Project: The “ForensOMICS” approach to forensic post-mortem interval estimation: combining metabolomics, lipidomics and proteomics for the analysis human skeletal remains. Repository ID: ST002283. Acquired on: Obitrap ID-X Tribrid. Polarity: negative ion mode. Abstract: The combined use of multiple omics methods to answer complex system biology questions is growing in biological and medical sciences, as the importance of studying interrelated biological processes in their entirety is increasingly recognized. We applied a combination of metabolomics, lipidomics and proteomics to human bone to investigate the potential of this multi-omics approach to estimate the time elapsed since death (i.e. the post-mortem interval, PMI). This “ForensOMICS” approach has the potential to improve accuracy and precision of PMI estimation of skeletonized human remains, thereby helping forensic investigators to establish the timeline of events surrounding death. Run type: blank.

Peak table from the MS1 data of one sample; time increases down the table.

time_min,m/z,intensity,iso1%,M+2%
9.35,645.526,2.8e4,-,-
9.36,941.594,2.4e4,-,-
9.36,522.835,2.4e4,-,-
9.37,786.840,3.3e4,-,-
9.37,391.895,2.2e4,-,-
9.37,576.861,2.5e4,-,-
9.37,601.376,2.3e4,-,-
9.37,1002.651,2.0e4,-,-
9.38,964.632,2.7e4,-,-
9.38,687.429,2.7e4,-,-
9.38,697.408,2.1e4,-,-
9.38,753.409,2.6e4,-,-
9.38,923.709,2.5e4,-,-
9.38,1046.698,2.1e4,-,-
9.39,518.300,2.4e4,-,-
9.39,458.863,2.0e4,-,-
9.39,1077.836,2.5e4,-,-
9.39,354.847,2.0e4,-,-
9.40,857.554,2.8e4,-,-
9.40,783.571,2.2e4,-,-
9.40,594.840,3.3e4,-,-
9.40,438.872,2.5e4,-,-
9.40,440.887,2.2e4,-,-
9.41,726.474,2.6e4,-,-
9.41,579.870,2.1e4,-,-
9.41,352.910,2.0e4,-,-
9.41,932.615,2.3e4,-,-
9.41,1078.836,2.2e4,-,-
9.42,776.811,3.2e4,-,-
9.42,511.883,2.1e4,-,-
9.42,846.633,2.1e4,-,-
9.42,767.576,2.7e4,-,-
9.42,599.327,2.6e4,-,-
9.42,1087.747,2.6e4,-,-
9.42,700.444,2.5e4,-,-
9.42,923.711,2.2e4,-,-
9.42,668.839,2.1e4,-,-
9.42,939.627,3.2e4,-,-
9.42,799.504,3.0e4,-,-
9.42,895.579,2.8e4,-,-
9.42,899.549,2.7e4,-,-
9.42,494.150,2.6e4,-,-
9.42,998.686,2.5e4,-,-
9.42,422.300,2.1e4,-,-
9.42,896.651,2.1e4,-,-
9.43,386.860,3.0e4,-,-
9.43,709.533,2.7e4,-,-
9.43,848.670,2.3e4,-,-
9.43,564.818,2.0e4,-,-
9.43,685.340,2.6e4,-,-
9.43,698.797,2.3e4,-,-
9.43,413.123,2.0e4,-,-
9.44,710.823,2.1e4,-,-
9.44,772.374,2.1e4,-,-
9.44,761.524,3.6e4,-,-
9.44,494.834,2.5e4,-,-
9.44,842.472,2.4e4,-,-
9.44,746.435,2.1e4,-,-
9.44,758.463,2.7e4,-,-
9.44,397.887,2.3e4,-,-
9.44,887.463,2.3e4,-,-
9.44,440.887,2.1e4,-,-
9.44,687.429,2.1e4,-,-
9.45,508.874,2.2e4,-,-
9.45,1022.637,2.2e4,-,-
9.45,454.847,2.0e4,-,-
9.45,1005.796,2.6e4,-,-
9.45,395.264,2.6e4,-,-
9.45,652.805,2.3e4,-,-
9.45,735.543,2.7e4,-,-
9.46,747.597,2.1e4,-,-
9.46,642.835,2.0e4,-,-
9.46,904.604,3.2e4,-,-
9.46,1120.886,2.3e4,-,-
9.46,447.216,2.0e4,-,-
9.46,413.265,2.0e4,-,-
9.47,1046.700,2.4e4,-,-
9.47,651.368,2.1e4,-,-
9.47,645.526,2.5e4,-,-
9.47,703.443,2.1e4,-,-
9.48,832.450,2.8e4,-,-
9.48,794.554,2.1e4,-,-
9.48,494.834,2.0e4,-,-
9.49,922.591,2.3e4,-,-
9.49,417.285,2.2e4,-,-
9.49,980.589,2.2e4,-,-
9.49,980.759,2.8e4,-,-
9.49,853.605,2.4e4,-,-
9.49,941.594,2.2e4,-,-
9.50,717.564,3.1e4,-,-
9.50,849.629,2.1e4,-,-
9.50,917.672,2.2e4,-,-
9.51,352.910,2.1e4,-,-
9.51,413.123,2.6e4,-,-
9.51,462.877,2.6e4,-,-
9.51,1040.647,2.5e4,-,-
9.52,904.603,2.8e4,-,-
9.52,798.805,2.4e4,-,-
9.52,1022.636,2.4e4,-,-
9.52,438.872,3.1e4,-,-
